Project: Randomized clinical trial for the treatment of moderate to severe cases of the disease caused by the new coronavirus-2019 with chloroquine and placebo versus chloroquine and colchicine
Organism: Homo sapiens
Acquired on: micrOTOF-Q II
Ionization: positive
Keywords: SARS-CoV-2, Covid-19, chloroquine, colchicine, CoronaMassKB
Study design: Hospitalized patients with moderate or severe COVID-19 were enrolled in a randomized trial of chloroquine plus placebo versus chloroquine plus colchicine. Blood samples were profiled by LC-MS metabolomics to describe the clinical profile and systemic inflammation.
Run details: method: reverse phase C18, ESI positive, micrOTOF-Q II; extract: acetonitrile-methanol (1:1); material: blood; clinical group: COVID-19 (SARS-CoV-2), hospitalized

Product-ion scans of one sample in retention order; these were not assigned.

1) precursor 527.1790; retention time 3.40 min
102.051 100
103.059 9
122.098 7
129.098 11
132.069 18
133.068 24
136.075 10
182.121 5
245.838 10
285.334 6
293.101 41
294.097 11
302.018 27
346.007 5
349.180 8
403.037 8
413.859 8
425.249 10

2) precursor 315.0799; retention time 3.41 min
102.087 100
111.881 32
133.090 20
149.964 24
225.842 6
247.074 5
270.004 14
277.336 22
297.074 10

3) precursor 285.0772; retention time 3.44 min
105.024 9
116.048 7
117.049 15
124.025 2
129.113 1
131.103 2
193.095 3
244.947 3
255.198 4
255.748 2
256.778 1
257.081 4
258.089 1
259.074 3
267.121 3
275.118 1
285.077 100

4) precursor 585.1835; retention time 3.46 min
114.056 4
132.063 19
134.039 4
160.049 5
293.098 100
294.091 12
436.020 3

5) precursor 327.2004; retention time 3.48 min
87.037 11
133.084 100
134.083 21
282.924 5
283.181 10
285.270 5
288.986 11

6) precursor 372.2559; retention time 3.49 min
101.055 15
102.859 4
133.079 41
271.175 5
284.185 9
312.181 8
326.350 5
326.948 5
327.196 100
327.806 4
328.202 43
337.016 11
342.199 9
372.256 36

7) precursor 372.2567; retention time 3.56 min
84.067 19
84.935 7
101.054 11
103.037 73
133.084 38
279.135 59
284.209 18
292.259 10
297.129 15
309.148 79
311.156 18
317.363 12
327.193 100
328.211 56
329.401 8
333.800 7
341.178 16
355.181 20

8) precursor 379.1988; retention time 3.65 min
98.055 12
99.061 7
103.053 32
112.087 19
116.066 100
119.042 7
120.075 49
126.052 19
259.199 7
288.166 11
307.673 12
322.655 7
324.158 17
328.664 43
333.194 35
334.190 18
371.204 19
377.138 75

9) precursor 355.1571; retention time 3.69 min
97.082 24
103.033 100
108.012 6
131.087 17
272.757 28
295.162 25
295.792 14
296.993 15
297.159 15
310.022 18
323.994 19
341.188 32

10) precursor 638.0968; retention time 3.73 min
132.063 11
160.059 4
293.096 100
294.100 13

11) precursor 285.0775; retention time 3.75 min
46.930 4
105.068 6
117.056 6
119.066 6
123.028 2
125.014 12
143.057 4
154.035 4
199.143 1
257.071 10
258.134 7
259.080 11
283.147 3
285.077 100

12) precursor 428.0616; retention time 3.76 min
98.972 38
100.013 38
110.036 44
112.019 68
113.023 66
124.020 59
125.000 100
126.012 46
142.018 46
285.059 69
287.052 41
302.064 55
318.055 46
330.042 70
331.888 52
366.110 46
378.024 49
396.047 61

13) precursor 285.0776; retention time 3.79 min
91.054 4
94.056 2
109.070 2
116.052 2
117.060 5
125.013 6
128.033 4
129.035 3
136.057 2
140.038 2
143.064 3
181.853 2
258.059 1
267.120 2
269.030 2
269.731 2
270.143 3
285.074 100

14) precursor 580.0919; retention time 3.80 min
102.050 100
104.059 21
113.104 13
120.068 16
132.063 44
177.905 24
293.096 24
346.027 12
347.016 30
366.034 11
385.208 22
386.204 11
405.890 11
438.238 15
445.050 15
534.217 12
536.969 11
578.271 13

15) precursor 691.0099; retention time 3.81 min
112.067 21
113.104 44
116.070 38
305.022 25
320.986 22
321.966 22
342.061 24
347.009 38
350.026 21
353.908 24
422.749 24
423.190 23
585.013 34
603.012 78
645.039 40
647.029 100
648.024 73
648.244 22

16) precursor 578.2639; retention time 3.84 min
102.055 8
103.033 11
171.081 3
293.100 5
295.178 4
345.079 3
385.202 100
386.219 10
387.214 4
403.249 3
436.991 4
578.269 13

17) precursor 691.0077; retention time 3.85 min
102.051 16
145.988 13
171.997 14
286.022 14
293.107 15
343.839 13
346.012 15
347.015 42
348.012 16
378.414 12
585.054 14
586.020 13
601.049 14
603.028 56
647.023 100
648.010 27
650.030 14
681.353 13

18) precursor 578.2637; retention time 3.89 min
102.048 18
103.039 28
110.098 6
120.058 7
133.077 7
280.146 6
291.190 6
293.094 23
344.007 6
346.010 15
347.020 9
354.145 6
366.159 6
367.195 9
385.207 100
386.197 22
387.210 8
532.156 7

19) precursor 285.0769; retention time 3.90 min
92.042 4
94.056 5
116.045 5
118.065 5
118.975 4
119.070 4
120.044 9
125.012 5
138.054 4
143.067 4
157.040 4
193.087 8
222.112 5
255.075 4
257.077 4
265.130 4
283.214 4
285.078 100

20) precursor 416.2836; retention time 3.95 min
117.057 6
133.078 4
141.005 6
265.139 4
283.167 13
284.196 4
292.087 5
296.151 4
309.186 6
327.205 9
328.682 5
339.218 6
353.211 7
371.222 100
372.210 10
393.158 5
394.016 7
416.278 72

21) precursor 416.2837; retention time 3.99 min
96.961 7
101.067 7
132.070 6
133.084 7
281.169 6
289.172 5
290.183 7
311.206 6
317.054 8
327.207 8
333.191 20
353.177 6
371.226 100
371.349 11
372.231 15
372.333 5
414.186 6
416.286 34

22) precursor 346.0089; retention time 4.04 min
97.073 26
98.054 6
98.971 6
99.084 11
100.959 6
111.103 6
112.102 47
113.100 11
113.960 5
116.983 10
120.076 5
127.975 5
258.028 22
259.019 6
270.153 6
288.012 6
302.019 100
303.022 17

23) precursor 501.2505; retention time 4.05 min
100.048 22
102.058 35
104.054 100
110.074 23
112.113 18
279.133 29
286.144 19
290.161 19
328.707 24
346.006 29
379.003 19
389.242 70
390.279 20
399.239 23
420.225 29
482.282 23
483.258 21
492.276 28

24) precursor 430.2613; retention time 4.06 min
103.037 41
124.999 15
240.794 11
283.170 13
285.053 15
297.176 12
323.196 11
331.062 12
341.180 15
357.223 9
358.248 15
361.096 12
385.199 100
386.201 10
387.206 42
396.086 13
411.210 12
430.264 40

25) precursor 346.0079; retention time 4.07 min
97.069 32
98.969 6
99.086 11
101.960 6
111.090 24
112.097 96
113.100 7
116.984 7
119.000 7
133.988 8
134.977 7
258.025 10
302.014 100
303.036 24
304.032 6
327.184 7
343.897 7
346.012 14

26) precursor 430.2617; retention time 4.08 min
103.032 78
124.991 27
126.004 32
177.109 30
181.031 17
301.075 22
308.097 23
324.039 37
335.063 27
339.210 29
349.013 25
351.093 37
362.099 19
371.237 30
385.206 96
386.201 32
412.030 17
430.259 100

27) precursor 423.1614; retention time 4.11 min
48.946 4
292.145 1
302.040 7
305.152 6
313.938 2
322.206 4
331.136 5
341.043 5
346.072 5
351.208 2
353.863 4
358.874 2
364.147 4
388.959 5
400.110 6
420.835 1
421.170 27
423.162 100

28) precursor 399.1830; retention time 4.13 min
103.035 100
112.096 5
113.125 5
119.072 14
134.062 6
261.137 6
279.140 8
280.030 6
283.138 6
289.012 7
295.162 15
302.019 21
327.215 6
339.205 9
342.004 7
381.156 6
385.203 54
388.699 7

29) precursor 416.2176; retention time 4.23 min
103.036 100
104.035 24
121.080 19
129.059 18
130.060 15
131.066 15
220.820 20
277.128 16
293.045 16
295.171 37
297.152 17
322.180 22
353.169 58
354.188 15
370.138 16
386.219 17
399.172 38
416.224 26

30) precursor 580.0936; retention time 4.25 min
102.057 100
119.059 42
127.076 23
132.061 86
175.988 30
257.082 37
316.078 36
347.007 82
351.206 46
417.170 36
448.009 36
471.914 30
482.910 36
491.012 30
493.045 30
509.355 39
522.953 23
558.067 36

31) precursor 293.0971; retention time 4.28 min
102.052 38
114.054 71
115.958 12
132.067 100
147.996 11
152.834 6
159.892 5
159.977 4
160.056 29
169.083 12

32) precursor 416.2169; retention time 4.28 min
103.029 36
103.074 32
104.040 68
125.008 100
126.995 28
149.021 46
207.124 45
259.902 25
271.132 25
277.121 46
279.127 26
323.187 54
335.164 28
342.002 25
344.874 35
353.197 26
371.222 34
398.973 63

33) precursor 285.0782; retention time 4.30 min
90.036 4
92.062 3
110.069 9
116.054 6
117.093 3
123.000 3
125.015 3
130.056 5
140.008 3
143.029 3
147.016 3
177.050 3
197.070 3
206.040 3
255.018 4
257.075 4
283.156 3
285.079 100

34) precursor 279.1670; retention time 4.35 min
93.952 28
95.052 23
96.055 22
97.006 21
97.996 22
98.998 55
100.002 45
103.051 81
109.979 20
112.008 75
120.076 90
121.079 21
125.000 100
126.005 58
127.002 26
133.037 16
144.024 25
149.025 44

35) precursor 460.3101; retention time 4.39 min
99.094 3
133.083 15
177.136 3
283.179 4
288.962 3
302.020 4
303.012 3
309.924 4
327.197 5
341.075 4
344.004 3
346.012 12
371.217 11
412.035 6
415.252 100
416.257 10
460.309 56

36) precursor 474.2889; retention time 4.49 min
103.042 20
112.056 8
115.125 9
170.041 8
295.177 8
321.882 7
323.163 7
342.013 10
344.958 8
356.921 8
359.990 9
383.218 13
383.347 7
429.236 100
430.231 18
431.337 8
435.962 10
474.284 73

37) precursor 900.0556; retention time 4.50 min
100.000 21
298.975 24
340.970 21
348.019 25
368.037 26
389.925 30
396.044 100
397.048 66
397.680 25
398.045 48
421.950 19
437.994 28
499.067 21
555.052 22
556.057 23
557.053 55
705.873 30
742.043 23

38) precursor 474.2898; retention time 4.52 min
97.068 17
103.035 57
104.038 23
149.955 16
271.315 20
327.196 28
342.006 31
346.000 20
380.911 17
383.213 25
393.991 16
398.835 16
411.223 38
413.351 20
429.224 100
429.340 28
430.304 18
474.296 53

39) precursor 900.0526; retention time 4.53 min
124.999 77
140.014 48
277.077 31
337.008 34
339.984 23
348.985 28
368.161 31
397.048 25
398.024 49
427.971 36
536.065 27
542.932 25
556.070 26
557.041 100
663.934 32
665.878 31
667.012 28
693.003 37

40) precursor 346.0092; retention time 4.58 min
95.054 12
97.078 22
111.086 9
112.095 53
115.972 11
125.979 10
129.949 8
132.935 10
142.995 8
146.956 8
171.017 8
258.019 12
274.940 11
284.031 8
291.043 10
302.015 100
303.029 16
324.115 8

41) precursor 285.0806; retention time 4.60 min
91.049 4
102.947 3
105.046 4
119.081 4
125.004 4
242.043 4
253.996 1
255.064 2
257.092 4
285.080 100

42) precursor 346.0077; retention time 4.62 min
97.075 45
101.964 12
111.095 17
112.095 100
113.981 13
114.993 10
126.009 20
134.011 15
143.966 10
172.023 11
173.944 17
184.002 13
258.033 29
268.997 16
293.012 11
302.025 99
303.012 12
344.256 12

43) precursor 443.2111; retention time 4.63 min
87.038 11
103.035 100
130.963 15
131.065 27
283.168 22
295.175 18
297.205 14
302.012 19
324.009 10
324.095 12
327.253 16
346.009 11
351.954 11
369.172 10
380.952 11
383.228 20
429.235 72
438.048 12

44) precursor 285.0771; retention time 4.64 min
91.048 4
100.008 2
104.040 5
114.006 5
117.066 5
118.060 8
124.005 4
125.010 3
129.052 3
137.042 3
137.999 4
139.024 4
143.058 4
158.939 2
258.080 4
258.169 3
271.026 5
285.078 100

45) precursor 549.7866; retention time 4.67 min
110.071 62
111.076 17
112.082 18
120.063 15
126.091 18
158.096 17
160.099 25
263.911 26
278.147 15
296.143 97
297.148 18
299.100 27
324.141 100
328.127 36
344.964 19
471.534 16
476.760 19
486.248 16

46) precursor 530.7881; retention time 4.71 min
96.073 100
116.078 57
117.064 56
286.141 67
292.102 62
300.896 62
302.008 71
305.173 89
354.024 59
355.074 62
390.957 60
397.862 68
424.195 57
449.978 71
453.223 70
511.348 89
515.190 67
528.237 81

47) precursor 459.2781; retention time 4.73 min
89.052 21
103.039 23
120.080 11
126.010 9
131.066 7
133.084 100
163.128 8
283.169 9
302.012 14
305.001 7
327.205 10
346.005 30
371.235 16
397.183 9
415.248 24
416.244 9
440.951 8
459.281 82

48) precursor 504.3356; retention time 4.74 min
95.054 5
110.115 5
133.079 6
177.110 11
309.176 4
324.047 4
346.015 4
361.943 4
371.193 4
397.243 5
406.988 5
415.247 7
459.276 100
459.970 5
460.275 11
461.286 4
501.730 4
504.334 73

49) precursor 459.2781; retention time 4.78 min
89.055 24
103.038 4
103.070 5
131.063 3
133.084 100
134.088 10
265.171 4
283.163 12
327.204 3
346.012 12
371.227 13
375.974 3
377.229 4
415.259 29
416.251 5
418.186 4
441.253 4
459.273 62

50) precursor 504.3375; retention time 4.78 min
133.085 16
192.093 6
309.185 5
327.214 8
335.243 3
346.004 3
353.213 6
371.228 14
405.241 5
415.249 10
424.042 3
448.296 3
459.280 100
460.285 28
461.288 5
464.327 3
493.815 4
504.338 66

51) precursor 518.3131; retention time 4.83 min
103.034 10
110.081 9
120.090 9
133.081 13
182.095 9
302.011 13
316.777 7
324.178 9
327.306 9
341.186 14
402.190 9
423.166 13
442.171 8
459.262 18
473.254 100
474.254 15
504.765 8
518.315 79

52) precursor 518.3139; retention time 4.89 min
113.063 9
120.074 23
133.070 11
257.085 10
279.144 19
307.121 11
340.197 9
346.008 9
353.211 14
371.235 12
394.861 12
411.232 10
414.901 10
429.220 12
458.183 13
473.248 71
475.258 15
518.318 100

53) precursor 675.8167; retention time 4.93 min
120.076 54
274.136 14
284.086 17
311.088 16
331.112 17
332.122 24
336.140 15
372.181 16
388.220 27
428.143 20
445.257 35
446.151 29
446.252 34
574.286 34
593.233 23
645.332 100
646.334 26
675.826 26

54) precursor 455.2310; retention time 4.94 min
101.035 11
103.058 12
110.069 100
121.080 9
129.114 14
258.137 13
285.145 24
288.070 9
296.145 17
331.185 10
332.194 10
344.181 9
369.117 9
412.124 9
414.206 21
415.417 13
432.219 19
432.335 12

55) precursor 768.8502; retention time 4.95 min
102.050 7
120.076 14
302.097 5
320.126 5
388.229 4
445.250 24
446.245 8
460.164 13
574.296 13
575.294 5
632.215 6
645.335 25
646.334 7
675.819 6
758.413 10
759.848 5
760.351 4
768.851 100

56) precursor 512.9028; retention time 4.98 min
102.051 21
115.053 13
120.075 32
127.043 13
141.077 9
274.103 11
302.095 13
313.116 8
388.229 11
389.221 11
400.146 10
445.251 100
446.248 41
447.248 11
478.175 11
488.186 12
510.222 16
511.216 41

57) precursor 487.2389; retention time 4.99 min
103.037 100
114.983 6
131.067 5
133.080 9
252.819 4
253.146 5
254.159 5
265.158 5
279.153 19
295.170 9
321.031 5
323.269 5
339.192 8
351.961 9
385.230 5
415.253 14
473.258 59
483.225 5

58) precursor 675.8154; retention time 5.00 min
98.062 38
102.049 56
113.066 34
120.089 53
274.114 47
411.212 37
428.138 43
430.970 35
443.214 47
445.250 45
446.156 70
447.151 40
516.237 35
574.305 100
604.788 40
632.289 37
645.344 51
675.810 77

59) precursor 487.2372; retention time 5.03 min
103.035 100
105.056 15
147.086 12
269.152 12
304.171 10
308.158 9
323.162 10
323.990 16
327.196 18
341.205 10
345.948 9
352.036 16
419.184 14
420.219 10
421.984 11
427.259 17
473.264 86
474.271 10

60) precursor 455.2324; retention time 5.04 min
110.066 100
111.062 18
120.082 27
129.095 14
256.063 16
275.907 17
285.207 16
310.167 16
315.009 17
331.209 23
349.999 15
356.083 14
372.072 14
407.229 13
414.173 32
421.982 14
429.984 13
432.233 16

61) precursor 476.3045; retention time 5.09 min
95.056 16
97.072 13
112.086 22
115.080 13
133.081 21
187.129 16
265.174 18
283.164 15
289.210 14
342.114 13
346.009 47
357.715 100
358.205 18
358.718 20
370.163 14
411.213 16
415.247 41
459.281 81

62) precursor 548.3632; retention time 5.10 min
118.092 3
140.110 3
144.036 3
239.823 3
283.143 3
308.026 3
309.183 3
360.083 3
397.235 3
401.995 3
415.248 6
460.348 3
503.306 76
504.301 21
548.364 100

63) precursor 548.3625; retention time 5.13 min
103.040 3
133.081 4
134.083 2
283.174 3
290.231 3
309.187 7
324.061 3
327.189 3
415.245 3
459.272 4
467.246 3
494.058 3
503.306 66
503.495 3
504.308 21
504.459 3
505.299 4
548.365 100

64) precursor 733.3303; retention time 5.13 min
102.059 15
120.079 12
269.152 12
361.142 16
372.181 15
388.214 11
389.124 33
445.250 100
446.143 13
446.257 18
561.180 29
562.172 15
574.291 52
645.330 71
646.329 11
708.247 12
709.258 19
733.332 77

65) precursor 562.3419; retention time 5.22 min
280.091 6
294.172 7
296.017 6
339.247 7
340.908 6
341.160 6
347.026 6
367.984 9
398.054 6
415.247 10
420.970 6
471.270 6
473.272 6
503.295 8
517.288 35
518.290 12
527.594 7
562.339 100

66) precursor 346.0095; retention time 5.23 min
97.068 18
99.088 15
111.115 14
111.989 16
112.096 100
125.999 20
146.044 15
157.018 16
160.020 16
177.156 20
258.030 13
277.038 15
302.015 72
303.017 18
304.958 17
305.968 18
310.937 14
327.941 16

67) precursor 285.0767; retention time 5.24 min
99.074 3
116.044 3
119.065 3
125.012 8
128.012 3
142.871 4
155.991 3
165.071 3
173.064 2
180.088 8
192.929 1
212.101 1
257.091 3
259.084 3
266.800 1
269.059 2
272.179 4
285.077 100

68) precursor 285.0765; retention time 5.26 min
90.039 3
98.992 5
104.042 4
105.027 2
112.016 3
118.090 4
119.057 3
125.014 9
127.009 4
129.031 3
132.048 4
132.953 4
138.008 3
142.021 5
177.017 3
192.070 5
240.910 2
285.078 100

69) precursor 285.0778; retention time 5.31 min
91.046 4
98.920 1
105.029 4
117.057 6
143.061 3
152.018 2
154.039 1
232.864 2
256.072 3
258.080 6
260.245 1
269.057 3
285.080 100

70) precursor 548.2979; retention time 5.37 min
89.054 6
103.036 100
117.086 7
133.081 51
134.090 6
279.138 13
283.184 10
297.154 8
309.172 9
323.167 12
345.997 16
353.210 12
371.224 9
485.249 24
503.313 6
531.259 47
532.257 12
548.295 40

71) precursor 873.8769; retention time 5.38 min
267.153 45
313.115 39
327.094 33
337.136 100
360.135 39
379.904 60
387.180 36
453.943 49
477.020 40
550.171 47
554.467 37
563.841 49
621.244 36
645.890 54
674.323 38
741.290 45
742.271 38
770.871 44

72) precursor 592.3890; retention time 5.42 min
133.091 6
265.158 3
280.076 3
283.167 3
327.190 4
379.217 3
397.242 3
418.044 3
436.437 3
441.284 3
459.262 6
503.292 3
547.328 54
547.487 3
548.331 17
549.331 5
551.925 3
592.385 100

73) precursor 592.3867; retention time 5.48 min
114.014 11
290.947 9
323.982 9
327.190 10
346.014 10
384.078 9
407.985 14
415.242 10
436.069 12
459.270 16
463.964 12
493.962 9
531.995 15
547.330 69
548.327 33
549.329 12
577.050 11
592.390 100

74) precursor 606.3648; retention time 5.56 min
101.065 14
110.068 15
116.063 12
120.088 13
158.119 17
289.022 14
293.203 12
345.999 17
346.074 14
394.934 15
444.890 14
449.957 18
547.348 13
549.782 15
559.374 16
561.327 33
574.352 14
606.369 100
